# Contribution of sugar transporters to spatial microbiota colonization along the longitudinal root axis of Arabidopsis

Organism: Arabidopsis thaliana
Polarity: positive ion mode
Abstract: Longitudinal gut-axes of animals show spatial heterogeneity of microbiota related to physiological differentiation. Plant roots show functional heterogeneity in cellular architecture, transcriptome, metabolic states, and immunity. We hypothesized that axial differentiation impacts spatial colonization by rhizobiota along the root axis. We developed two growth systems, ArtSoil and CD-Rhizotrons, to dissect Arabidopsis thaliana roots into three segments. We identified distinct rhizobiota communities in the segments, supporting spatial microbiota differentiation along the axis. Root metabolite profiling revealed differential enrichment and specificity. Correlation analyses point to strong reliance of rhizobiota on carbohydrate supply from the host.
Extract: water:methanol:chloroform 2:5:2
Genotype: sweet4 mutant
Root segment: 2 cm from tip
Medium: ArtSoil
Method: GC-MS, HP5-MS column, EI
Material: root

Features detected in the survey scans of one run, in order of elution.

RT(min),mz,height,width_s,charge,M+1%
17.06,67.1,1.6e4,2,-,-
17.06,71.1,1.6e4,2,-,-
17.06,84.1,1.3e4,2,-,-
17.06,109.1,1.2e4,2,-,-
17.06,61.0,1.2e4,2,1,9
17.06,215.1,1.1e4,2,-,-
17.06,105.0,1.1e4,2,-,-
17.06,188.1,1.0e4,2,-,-
17.06,89.0,9.9e3,2,-,-
17.06,173.1,7.0e3,2,-,-
17.06,93.1,6.9e3,2,-,-
17.06,96.1,6.0e3,2,-,-
17.06,101.0,5.9e3,2,-,-
17.06,121.1,5.9e3,2,-,-
17.06,82.0,5.5e3,2,-,-
17.06,91.0,4.2e3,2,-,-
17.06,87.0,4.0e3,2,-,-
17.06,86.0,3.7e3,2,-,-
17.06,210.1,3.7e3,1,-,-
17.06,139.1,2.9e3,2,-,-
17.06,140.1,2.7e3,2,-,-
17.06,94.0,1.8e3,2,-,-
17.06,237.1,1.8e3,2,-,-
17.06,271.2,1.3e4,2,-,-
17.06,72.1,1.3e4,2,-,-
17.06,85.1,1.2e4,2,-,-
17.06,241.1,1.1e4,2,-,-
17.06,99.1,9.7e3,2,-,-
17.06,70.1,9.1e3,2,-,-
17.06,327.2,9.0e3,2,1,29
17.06,112.1,8.6e3,2,-,-
17.06,135.1,8.1e3,2,1,15
17.06,229.1,7.8e3,2,-,-
17.06,199.1,7.2e3,2,-,-
17.06,157.0,6.2e3,2,-,-
17.06,311.2,6.2e3,2,1,35
17.06,285.2,6.1e3,2,-,-
17.06,115.0,6.0e3,2,-,-
17.06,355.3,5.8e3,2,-,-
17.06,174.1,5.7e3,2,-,-
17.06,107.0,5.7e3,2,-,-
17.06,223.2,5.7e3,2,-,-
17.06,125.1,5.7e3,2,-,-
17.06,213.1,5.4e3,2,-,-
17.06,154.1,5.0e3,2,-,-
17.06,68.1,4.9e3,2,-,-
17.06,123.0,4.7e3,2,-,-
17.06,269.2,4.6e3,2,-,-
17.06,339.3,3.7e3,2,-,-
17.06,113.0,3.7e3,5,-,-
17.06,110.1,3.7e3,2,-,-
17.06,168.1,3.6e3,2,-,-
17.06,167.1,3.0e3,1,-,-
17.06,88.0,2.2e3,2,-,-
17.06,163.1,2.0e3,2,-,-
17.06,90.0,1.8e3,2,-,-
17.06,273.1,2.3e3,5,-,-
17.06,325.2,1.9e3,2,-,-
17.08,291.1,2.6e3,3,-,-
17.09,286.0,1.9e3,2,-,-
17.09,394.1,6.5e3,2,-,-
17.09,142.0,4.3e3,3,-,-
17.09,319.1,4.1e3,2,1,35
17.09,306.1,3.9e3,2,-,-
17.09,281.0,3.4e3,4,-,-
17.09,272.1,3.4e3,2,-,-
17.09,331.1,3.4e3,4,-,-
17.09,231.1,3.2e3,4,-,-
17.09,469.1,3.0e3,2,-,-
17.09,395.1,2.9e3,2,-,-
17.09,333.1,2.3e3,2,1,35
17.10,422.1,1.7e4,2,1,39
17.10,398.1,1.6e4,2,1,30
17.10,255.1,1.5e4,2,1,28
17.10,217.1,1.4e4,3,-,-
17.10,587.3,1.3e4,2,1,48
17.10,344.1,1.3e4,2,-,-
17.10,369.1,1.3e4,2,-,-
17.10,270.1,1.1e4,2,-,-
17.10,318.1,1.1e4,2,-,-
17.10,239.1,1.0e4,2,1,24
17.10,204.1,1.0e4,3,-,-
17.10,345.1,8.7e3,2,-,-
17.10,407.1,7.8e3,2,1,39
17.10,305.1,7.7e3,2,-,-
17.10,370.1,7.6e3,2,1,37
17.10,181.0,6.5e3,2,-,-
17.10,387.1,5.9e3,2,1,37
17.10,433.2,5.5e3,2,1,43
17.10,308.0,5.0e3,2,1,27
17.10,169.0,5.0e3,2,-,-
17.10,497.2,4.9e3,2,1,46
17.10,432.2,4.5e3,2,-,-
17.10,389.1,4.4e3,2,1,31
17.10,205.0,4.1e3,3,-,-
17.10,367.1,3.5e3,2,1,34
17.10,221.0,3.5e3,3,-,-
17.10,226.0,3.2e3,3,-,-
17.10,190.0,3.0e3,3,-,-
17.10,280.0,2.6e3,2,-,-
17.10,197.0,2.5e3,4,-,-
17.10,381.0,2.5e3,2,1,39
17.10,307.1,2.2e3,2,-,-
17.10,151.0,2.1e3,4,-,-
17.10,292.1,1.9e3,3,-,-
17.10,230.1,8.5e3,3,-,-
17.10,225.0,6.6e3,2,-,-
17.10,373.1,6.5e3,2,1,34
17.10,383.1,4.6e3,2,1,33
17.10,589.3,4.0e3,2,1,35
17.10,153.0,3.3e3,3,-,-
17.10,195.0,3.0e3,3,-,-
17.10,332.1,2.9e3,2,-,-
17.10,209.0,2.7e3,4,-,-
17.10,254.0,2.1e3,3,-,-
17.10,360.1,1.9e3,2,-,-
17.12,146.0,2.3e3,2,-,-
17.12,115.1,8.8e3,2,-,-
17.12,218.1,8.4e3,3,-,-
17.12,155.1,7.2e3,3,-,-
17.12,324.2,5.7e3,2,-,-
17.12,216.1,5.1e3,2,-,-
17.12,154.0,4.9e3,2,-,-
17.12,188.0,3.6e3,2,-,-
17.12,347.1,2.7e3,2,-,-
17.12,102.0,2.6e3,2,-,-
17.12,182.0,2.6e3,3,-,-
17.12,232.0,2.5e3,3,-,-
17.12,140.0,2.4e3,2,-,-
17.12,174.0,2.3e3,1,-,-
17.12,260.1,2.0e3,2,-,-
17.12,100.0,1.1e4,2,-,-
17.12,210.0,6.6e3,2,-,-
17.12,297.1,6.4e3,2,-,-
17.12,259.1,6.2e3,2,-,-
17.12,274.1,6.1e3,1,1,31
17.12,516.3,6.0e3,2,1,48
17.12,488.3,4.8e3,1,1,46
17.12,426.2,4.4e3,2,1,43
17.12,139.0,4.2e3,2,-,-
17.12,114.0,3.8e3,2,-,-
17.12,346.1,3.7e3,3,-,-
17.12,253.0,3.5e3,3,-,-
17.12,531.3,3.3e3,1,1,46
17.12,141.0,2.9e3,3,-,-
17.12,219.1,2.5e3,6,-,-
17.12,298.1,2.2e3,3,-,-
17.13,179.0,2.5e3,3,-,-
17.13,172.0,2.4e3,2,-,-
17.13,252.1,2.0e3,3,-,-
17.16,337.0,2.5e3,2,1,29
17.16,170.0,2.3e3,2,-,-
17.19,221.0,2.8e3,3,-,-
17.19,173.0,2.6e3,2,-,-
17.19,89.0,1.8e3,4,-,-
17.20,172.1,8.1e3,2,-,-
17.20,305.1,3.9e3,2,-,-
17.20,189.0,3.8e3,2,-,-
17.20,364.2,3.4e3,2,-,-
17.20,365.2,3.3e3,2,-,-
17.20,277.1,2.7e3,2,1,31
17.20,262.1,2.2e3,2,-,-
17.20,334.1,1.4e4,2,-,-
17.20,335.1,7.5e3,2,1,30
17.20,394.2,5.8e3,2,-,-
17.20,393.1,3.3e3,2,-,-
17.20,395.1,2.8e3,2,1,39
17.20,235.1,2.8e3,2,-,-
17.20,306.1,1.9e3,2,-,-
17.27,253.0,3.4e3,2,-,-
17.28,356.0,2.4e3,2,-,-
17.29,355.1,5.5e3,2,-,-
17.29,341.0,1.9e3,2,-,-
17.29,431.1,1.9e3,2,1,43
17.29,281.0,5.0e3,2,1,31
17.29,221.0,4.8e3,2,1,24
17.29,430.1,2.9e3,2,-,-
17.29,295.0,1.9e3,2,-,-
17.30,429.1,5.7e3,2,-,-
17.33,284.1,5.7e3,2,1,21
17.33,70.0,2.9e3,2,-,-
17.33,152.1,2.1e3,2,-,-
17.33,123.0,1.8e3,2,-,-
17.37,361.1,4.1e3,2,1,40
17.37,331.1,3.9e3,2,1,35
17.39,218.1,1.3e4,2,1,24
17.39,117.0,9.3e3,2,1,14
17.39,116.0,4.2e3,2,-,-
17.39,161.0,2.3e3,2,1,21
17.42,299.0,3.4e3,3,-,-
17.42,315.1,4.4e3,2,1,27
17.56,203.0,1.8e3,2,-,-
17.58,98.0,2.1e3,2,-,-
17.61,290.1,7.6e3,3,1,33
17.61,319.1,3.7e3,3,1,33
17.61,205.1,3.0e3,4,-,-
17.61,156.0,1.8e3,2,-,-
17.62,253.0,2.0e3,3,-,-
17.62,165.1,3.6e3,2,1,18
17.62,342.1,2.8e3,2,-,-
17.69,204.1,5.8e3,2,-,-
17.69,221.1,3.3e3,2,1,26
17.69,159.0,1.9e3,2,-,-
17.70,315.0,3.4e3,2,-,-
17.73,245.1,2.3e3,2,1,28
17.77,203.1,2.6e3,2,-,-
17.80,204.1,5.8e3,3,-,-
17.82,459.1,2.2e3,2,1,43
17.82,218.1,4.1e3,3,-,-
17.83,217.1,1.3e4,3,-,-
17.83,299.1,1.4e4,2,1,25
17.83,357.1,3.6e3,2,1,32
17.83,157.0,1.9e3,2,-,-
17.83,387.1,6.5e3,2,1,38
17.83,247.0,2.4e3,2,-,-
17.84,160.0,2.2e3,2,-,-
17.84,314.0,1.9e3,3,-,-
17.91,186.1,3.5e3,2,-,-
17.91,160.1,1.2e4,2,-,-
17.91,191.0,7.2e3,2,1,21
17.91,204.1,6.8e3,2,-,-
17.91,218.1,4.8e3,2,-,-
17.91,211.0,3.3e3,2,-,-
17.91,89.0,3.0e3,2,-,-
17.91,225.0,2.2e3,2,-,-
17.91,243.0,1.9e3,2,-,-
17.92,247.1,1.8e4,2,1,21
17.92,217.1,1.7e4,2,-,-
17.92,315.1,1.5e4,2,1,28
17.92,129.0,1.3e4,2,-,-
17.92,357.1,1.3e4,2,1,35
17.92,133.0,9.1e3,2,-,-
17.92,157.0,7.2e3,2,-,-
17.92,314.1,7.1e3,2,-,-
17.92,103.0,6.5e3,2,-,-
17.92,161.0,5.7e3,2,1,21
17.92,471.2,4.9e3,2,1,43
17.92,331.1,4.6e3,2,1,37
17.92,101.0,4.2e3,2,-,-
17.92,116.0,4.1e3,2,-,-
17.92,130.0,3.8e3,2,-,-
17.92,189.0,3.3e3,2,-,-
17.92,203.1,3.3e3,2,-,-
17.92,230.0,2.9e3,2,-,-
17.92,231.1,2.8e3,2,-,-
17.92,205.1,2.8e3,2,-,-
17.92,219.0,2.6e3,3,1,22
17.92,376.1,2.4e3,1,1,26
17.92,407.1,2.4e3,2,1,36
17.92,192.9,2.2e3,3,-,-
17.92,72.1,2.1e3,3,-,-
17.92,143.0,2.1e3,2,-,-
17.92,305.1,2.0e3,2,-,-
17.92,229.1,2.0e3,2,-,-
17.92,135.0,1.8e3,3,-,-
17.92,158.0,1.8e3,2,-,-
17.92,283.0,3.4e3,2,1,30
17.92,105.0,2.4e3,3,-,-
18.01,285.1,2.4e3,2,-,-
18.02,245.1,2.2e3,2,-,-
18.02,417.2,2.3e3,2,1,39
18.05,315.1,4.1e3,3,1,34
18.05,387.1,8.8e3,2,1,32
18.05,247.1,3.2e3,2,-,-
18.05,299.1,9.2e3,3,1,29
18.05,357.0,2.4e3,2,1,33
18.05,157.0,2.1e3,2,-,-
18.11,129.0,5.3e3,3,-,-
18.18,217.1,1.5e4,2,-,-
18.18,204.1,1.1e4,2,-,-
18.18,219.1,3.8e3,2,1,26
18.18,305.1,3.4e3,2,-,-
18.18,375.1,3.2e3,1,1,37
18.18,292.1,4.4e3,2,1,31
18.20,239.2,5.4e3,2,1,25
18.23,357.1,3.5e3,4,1,36
18.23,295.0,2.4e3,2,-,-
18.24,221.1,1.0e4,2,1,22
18.24,281.0,9.9e3,2,1,32
18.24,431.1,2.5e3,2,1,39
18.24,355.1,8.7e3,2,1,37
18.24,429.1,7.3e3,2,-,-
18.24,433.2,6.9e3,2,1,40
18.24,503.1,4.1e3,2,1,47
18.24,430.1,4.0e3,2,-,-
18.24,341.0,3.1e3,2,-,-
18.24,318.1,2.9e3,3,-,-
18.24,267.0,2.0e3,3,-,-
18.25,103.0,7.1e3,4,-,-
18.25,191.1,1.0e4,3,1,22
18.25,331.1,6.4e3,2,1,34
18.25,307.1,4.0e3,2,1,27
18.25,305.1,2.9e3,3,-,-
18.25,259.1,2.8e3,3,-,-
18.25,262.1,2.3e3,2,-,-
18.25,205.1,6.7e3,3,-,-
18.25,319.1,3.8e3,2,-,-
18.25,421.2,2.9e3,2,1,43
18.26,333.1,2.1e3,3,-,-
18.26,143.0,2.0e3,4,-,-
18.26,370.1,1.9e3,2,1,35
18.26,243.0,1.9e3,4,-,-
18.27,204.1,1.8e4,2,-,-
18.27,299.1,1.6e4,2,1,23
18.27,206.1,2.5e3,3,-,-
18.27,314.0,2.2e3,2,-,-
18.27,129.0,1.0e4,2,-,-
18.27,387.1,9.1e3,2,1,36
18.27,315.1,3.6e3,2,-,-
18.27,189.0,3.0e3,4,-,-
18.27,271.1,2.1e3,2,1,29
18.37,117.0,4.6e3,3,-,-
18.37,369.3,3.5e3,2,1,38
18.37,132.0,2.6e3,3,-,-
18.37,145.0,1.9e3,2,-,-
18.37,218.1,4.4e3,2,-,-
18.37,146.1,2.3e3,2,-,-
18.39,243.0,1.8e3,3,-,-
18.39,256.1,2.4e3,2,-,-
18.55,433.2,1.8e3,1,-,-
18.56,315.1,1.5e4,2,1,27
18.56,299.1,1.3e4,2,1,26
18.56,217.1,1.0e4,3,-,-
18.56,191.0,6.0e3,3,1,24
18.56,305.1,2.0e3,2,-,-
18.56,343.1,1.9e3,2,-,-
18.56,332.1,1.9e3,2,-,-
18.56,331.0,1.8e3,2,-,-
18.56,387.1,6.5e3,2,1,38
18.56,204.0,4.2e3,4,-,-
18.56,389.1,3.7e3,2,1,33
18.58,129.0,5.1e3,3,-,-
18.58,201.0,2.0e3,2,-,-
18.63,221.0,3.1e3,3,-,-
18.71,201.0,3.2e3,2,1,25
18.72,129.0,5.4e3,2,-,-
18.77,430.2,7.3e3,2,1,36
18.77,205.1,5.3e3,2,1,24
18.77,245.0,3.5e3,2,-,-
18.78,360.1,7.1e3,2,1,34
18.78,520.3,4.1e3,1,1,39
18.78,401.1,2.3e3,2,1,31
18.78,316.1,1.8e3,2,-,-
18.89,165.0,3.8e3,2,1,15
18.95,204.1,6.7e3,2,-,-
18.96,361.1,3.5e3,2,1,36
19.01,205.1,3.8e3,4,-,-
19.01,204.1,1.5e4,2,-,-
19.03,366.1,2.1e3,2,1,30
19.03,157.0,2.2e3,2,-,-
19.03,245.1,2.1e3,2,-,-
19.04,189.0,1.9e3,4,-,-
19.04,273.1,3.7e3,2,-,-
19.04,319.1,1.9e3,2,-,-
19.04,363.1,3.0e3,2,-,-
19.06,117.0,6.1e3,4,1,17
19.06,116.0,2.9e3,2,-,-
19.10,218.0,3.4e3,4,-,-
19.10,217.1,1.1e4,2,-,-
19.10,103.0,5.2e3,7,-,-
19.10,243.0,3.3e3,2,-,-
19.10,100.0,2.2e3,3,-,-
19.10,84.0,2.0e3,2,-,-
19.11,361.2,1.3e4,2,1,38
19.11,172.1,6.8e3,2,-,-
19.11,169.0,4.3e3,2,-,-
19.11,129.0,3.9e3,3,-,-
19.11,200.1,2.9e3,1,-,-
19.11,289.1,1.9e3,2,-,-
19.11,331.1,1.9e3,2,-,-
19.11,271.1,3.0e3,2,-,-
19.11,319.1,2.0e3,2,-,-
19.13,281.0,1.5e4,2,1,26
19.13,221.1,1.5e4,2,1,24
19.13,295.0,4.8e3,2,1,29
19.13,267.0,2.7e3,2,1,28
19.13,504.1,2.6e3,1,-,-
19.13,355.1,1.7e4,2,1,37
19.13,429.1,9.1e3,2,1,42
19.13,341.0,4.4e3,2,1,35
19.13,503.1,4.1e3,2,-,-
19.13,369.1,1.9e3,2,-,-
19.13,415.0,1.9e3,2,1,45
19.13,326.9,1.9e3,3,-,-
19.13,431.1,3.0e3,2,1,42
19.13,401.0,1.9e3,2,1,38
19.13,505.1,1.9e3,2,-,-
19.34,371.3,3.4e3,2,1,31
19.42,417.2,2.8e3,2,1,41
19.45,267.0,1.9e3,2,-,-
19.46,361.1,3.3e3,3,-,-
19.51,246.1,7.5e3,2,1,29
19.51,232.1,6.0e3,2,1,25
19.51,221.0,2.5e3,2,-,-
19.51,260.1,2.4e3,1,-,-
19.51,116.0,2.1e3,2,-,-
19.51,68.0,2.0e3,2,-,-
19.51,142.0,2.0e3,2,-,-
19.52,218.1,9.1e3,2,-,-
19.52,345.2,4.0e3,1,1,37
